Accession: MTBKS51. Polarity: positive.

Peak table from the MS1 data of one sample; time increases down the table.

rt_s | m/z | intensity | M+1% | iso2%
969 | 474.395 | 6.3e1 | - | -
969 | 217.104 | 6.1e1 | - | -
969 | 353.284 | 6.1e1 | - | -
969 | 243.882 | 6.0e1 | - | -
969 | 747.538 | 5.6e1 | - | -
969 | 619.422 | 4.6e1 | - | -
969 | 368.303 | 4.6e1 | - | -
970 | 642.564 | 1.4e2 | 48 | -
970 | 685.507 | 1.4e2 | - | -
970 | 843.493 | 1.3e2 | 54 | -
970 | 638.638 | 1.2e2 | - | -
970 | 647.601 | 1.0e2 | - | -
970 | 437.369 | 9.5e1 | - | -
970 | 473.362 | 9.1e1 | - | -
970 | 385.277 | 6.1e1 | - | -
970 | 363.279 | 6.1e1 | - | -
970 | 680.671 | 5.9e1 | - | -
970 | 431.328 | 4.3e1 | - | -
970 | 567.435 | 4.2e1 | - | -
970 | 382.333 | 3.9e1 | - | -
970 | 559.480 | 1.1e2 | - | -
970 | 670.600 | 1.0e2 | - | -
970 | 443.329 | 8.3e1 | - | -
970 | 501.397 | 8.3e1 | - | -
970 | 556.562 | 7.6e1 | - | -
970 | 700.646 | 7.3e1 | - | -
970 | 661.624 | 7.2e1 | - | -
970 | 625.629 | 5.9e1 | - | -
970 | 655.555 | 5.9e1 | - | -
970 | 486.494 | 5.1e1 | - | -
970 | 407.329 | 4.9e1 | - | -
970 | 703.663 | 4.5e1 | - | -
971 | 556.448 | 1.5e2 | - | -
971 | 619.579 | 1.5e2 | - | -
971 | 525.507 | 1.4e2 | - | -
971 | 498.388 | 1.4e2 | - | -
971 | 601.518 | 1.3e2 | - | -
971 | 519.453 | 1.2e2 | - | -
971 | 587.510 | 1.0e2 | - | -
971 | 465.398 | 1.0e2 | - | -
971 | 436.372 | 8.4e1 | - | -
971 | 338.337 | 7.0e1 | - | -
971 | 575.407 | 7.0e1 | - | -
971 | 696.630 | 6.4e1 | - | -
971 | 724.630 | 6.2e1 | - | -
971 | 434.365 | 5.7e1 | - | -
971 | 457.344 | 5.6e1 | - | -
971 | 703.511 | 5.4e1 | - | -
971 | 688.502 | 4.9e1 | - | -
971 | 610.605 | 1.5e2 | - | -
971 | 633.580 | 1.2e2 | - | -
971 | 674.632 | 1.1e2 | - | -
971 | 477.397 | 1.1e2 | - | -
971 | 491.421 | 9.4e1 | - | -
971 | 583.578 | 8.9e1 | - | -
971 | 319.296 | 8.7e1 | - | -
971 | 475.390 | 8.7e1 | - | -
971 | 527.529 | 5.9e1 | - | -
971 | 102.083 | 5.4e1 | - | -
971 | 472.476 | 4.2e1 | - | -
972 | 615.513 | 1.4e2 | - | -
972 | 543.444 | 1.1e2 | - | -
972 | 631.576 | 1.0e2 | - | -
972 | 377.293 | 8.1e1 | - | -
972 | 569.470 | 6.2e1 | - | -
972 | 389.280 | 4.9e1 | - | -
972 | 642.577 | 1.2e2 | - | -
972 | 545.461 | 1.1e2 | - | -
972 | 557.443 | 1.1e2 | - | -
972 | 674.641 | 1.0e2 | - | -
972 | 366.313 | 1.0e2 | - | -
972 | 451.388 | 9.8e1 | - | -
972 | 484.479 | 9.3e1 | 48 | -
972 | 613.519 | 9.2e1 | - | -
972 | 644.462 | 5.7e1 | - | -
972 | 704.524 | 5.5e1 | - | -
972 | 371.273 | 5.1e1 | - | -
972 | 349.283 | 5.0e1 | - | -
972 | 710.645 | 4.8e1 | - | -
973 | 512.401 | 1.3e2 | - | -
973 | 547.490 | 1.1e2 | - | -
973 | 491.411 | 1.1e2 | - | -
973 | 484.473 | 1.1e2 | - | -
973 | 476.408 | 1.1e2 | - | -
973 | 391.287 | 1.0e2 | - | -
973 | 357.260 | 1.0e2 | - | -
973 | 459.351 | 9.1e1 | - | -
973 | 474.390 | 7.4e1 | - | -
973 | 639.643 | 5.2e1 | - | -
973 | 243.886 | 4.7e1 | - | -
973 | 720.706 | 4.2e1 | - | -
973 | 723.448 | 3.5e1 | - | -
973 | 525.504 | 1.4e2 | - | -
973 | 621.590 | 1.2e2 | - | -
973 | 533.470 | 1.1e2 | - | -
973 | 672.615 | 9.2e1 | - | -
973 | 678.662 | 8.8e1 | - | -
973 | 692.674 | 7.9e1 | - | -
973 | 597.492 | 6.6e1 | - | -
973 | 639.535 | 6.5e1 | - | -
973 | 514.523 | 6.1e1 | - | -
973 | 354.283 | 5.9e1 | - | -
973 | 673.627 | 5.4e1 | - | -
973 | 352.302 | 5.1e1 | - | -
973 | 341.272 | 4.6e1 | - | -
973 | 442.347 | 3.8e1 | - | -
974 | 658.604 | 1.2e2 | - | -
974 | 698.610 | 8.8e1 | - | -
974 | 704.678 | 6.3e1 | 65 | -
974 | 702.658 | 6.3e1 | - | -
974 | 394.332 | 5.6e1 | - | -
974 | 556.440 | 1.3e2 | - | -
974 | 571.461 | 1.2e2 | - | -
974 | 485.378 | 1.2e2 | - | -
974 | 519.454 | 1.2e2 | - | -
974 | 449.372 | 1.2e2 | - | -
974 | 652.654 | 1.0e2 | - | -
974 | 599.497 | 9.7e1 | - | -
974 | 515.406 | 9.1e1 | - | -
974 | 688.654 | 8.8e1 | - | -
974 | 513.505 | 7.5e1 | - | -
974 | 397.330 | 6.4e1 | - | -
974 | 597.599 | 6.0e1 | - | -
974 | 182.967 | 5.7e1 | - | -
975 | 477.405 | 1.1e2 | - | -
975 | 443.325 | 9.1e1 | - | -
975 | 637.614 | 8.5e1 | - | -
975 | 456.432 | 7.7e1 | - | -
975 | 661.615 | 7.2e1 | - | -
975 | 651.638 | 7.2e1 | - | -
975 | 429.315 | 6.3e1 | - | -
975 | 195.124 | 3.7e1 | - | -
975 | 658.496 | 1.4e2 | - | -
975 | 561.505 | 1.1e2 | - | -
975 | 481.436 | 1.0e2 | - | -
975 | 439.377 | 8.0e1 | - | -
975 | 746.552 | 7.8e1 | 58 | -
975 | 555.436 | 6.8e1 | - | -
975 | 625.624 | 6.4e1 | - | -
975 | 434.356 | 5.7e1 | - | -
975 | 582.476 | 5.7e1 | - | -
975 | 460.366 | 5.5e1 | - | -
975 | 710.627 | 5.3e1 | - | -
975 | 716.523 | 5.1e1 | - | -
975 | 760.572 | 4.3e1 | - | -
976 | 523.484 | 1.5e2 | - | -
976 | 539.521 | 1.4e2 | - | -
976 | 660.629 | 1.1e2 | - | -
976 | 465.402 | 1.1e2 | - | -
976 | 447.353 | 1.1e2 | - | -
976 | 425.371 | 8.7e1 | - | -
976 | 541.540 | 8.2e1 | - | -
976 | 642.197 | 8.2e1 | - | -
976 | 453.404 | 7.8e1 | - | -
976 | 696.602 | 7.2e1 | - | -
976 | 371.098 | 5.6e1 | - | -
976 | 704.531 | 5.0e1 | - | -
976 | 697.423 | 1.3e2 | - | -
976 | 603.547 | 1.2e2 | - | -
976 | 519.447 | 1.1e2 | - | -
976 | 569.575 | 8.2e1 | - | -
976 | 623.606 | 8.0e1 | - | -
976 | 540.423 | 6.4e1 | - | -
976 | 659.595 | 5.8e1 | - | -
976 | 371.275 | 5.2e1 | - | -
976 | 402.290 | 3.9e1 | - | -
977 | 601.517 | 1.1e2 | - | -
977 | 477.395 | 8.6e1 | - | -
977 | 649.609 | 8.4e1 | - | -
977 | 463.394 | 7.3e1 | - | -
977 | 690.659 | 7.2e1 | 64 | -
977 | 677.643 | 7.1e1 | - | -
977 | 625.533 | 6.5e1 | - | -
977 | 706.699 | 4.6e1 | - | -
977 | 442.431 | 4.4e1 | - | -
977 | 643.579 | 5.9e1 | - | -
977 | 689.656 | 4.5e1 | - | -
978 | 408.349 | 6.0e1 | - | -
978 | 653.257 | 5.0e1 | - | -
978 | 291.248 | 5.0e1 | - | -
978 | 637.252 | 7.8e1 | - | -
978 | 665.193 | 5.9e1 | - | -
978 | 556.567 | 5.1e1 | - | -
978 | 434.368 | 4.1e1 | - | -
979 | 1245.521 | 1.5e2 | 79 | -
979 | 645.231 | 1.1e2 | - | -
979 | 1227.517 | 8.9e1 | 90 | -
979 | 654.249 | 8.7e1 | - | -
979 | 648.303 | 6.9e1 | - | -
979 | 1280.525 | 6.9e1 | - | -
979 | 687.248 | 6.8e1 | - | -
979 | 1251.498 | 6.8e1 | - | -
979 | 659.254 | 5.3e1 | - | -
979 | 352.301 | 4.9e1 | - | -
979 | 645.607 | 4.5e1 | - | -
979 | 442.356 | 4.0e1 | - | -
979 | 1820.814 | 1.4e2 | 69 | -
979 | 454.366 | 1.4e2 | - | -
979 | 694.270 | 1.2e2 | - | -
979 | 678.266 | 1.0e2 | - | -
